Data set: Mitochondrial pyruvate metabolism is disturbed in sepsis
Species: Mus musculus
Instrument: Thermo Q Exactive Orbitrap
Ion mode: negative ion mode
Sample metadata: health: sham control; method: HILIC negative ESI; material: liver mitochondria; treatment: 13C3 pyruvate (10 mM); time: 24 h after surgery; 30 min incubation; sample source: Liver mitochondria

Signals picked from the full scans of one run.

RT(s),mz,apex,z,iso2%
1885,532.388,1.4e6,-,-
1885,467.348,9.9e5,-,-
1885,102.932,6.1e5,-,-
1885,339.252,5.7e5,-,-
1885,560.476,5.7e6,-,-
1885,361.233,1.2e6,1,-
1885,774.563,9.4e5,-,-
1885,132.942,9.0e5,-,-
1885,726.595,5.6e5,-,-
1885,212.069,5.4e5,-,-
1885,855.499,5.3e5,-,-
1885,282.242,5.2e5,-,-
1885,413.337,4.8e5,-,-
1886,375.219,7.4e5,-,-
1887,402.311,5.2e5,-,-
1887,611.507,5.2e6,1,9
1887,315.207,2.7e6,1,32
1887,279.244,1.2e6,-,-
1887,369.274,8.7e5,-,-
1888,625.522,1.8e6,1,-
1888,725.592,9.9e5,-,-
1888,462.332,8.6e5,-,-
1888,822.524,7.1e5,-,-
1888,469.436,5.9e5,-,-
1889,405.266,3.1e6,1,-
1889,133.923,6.1e5,-,-
1891,101.934,2.1e6,-,-
1891,98.939,9.3e5,-,-
1892,267.232,6.2e6,-,-
1892,326.268,2.6e6,1,-
1892,457.363,2.5e6,1,-
1892,337.284,1.9e6,1,-
1892,433.319,1.0e6,-,-
1893,386.289,1.8e6,1,-
1893,658.577,1.1e6,-,-
1893,414.313,2.2e6,-,-
1893,283.238,6.3e5,-,-
1893,393.292,5.0e5,-,-
1895,416.310,6.2e5,1,-
1895,91.060,4.9e5,-,-
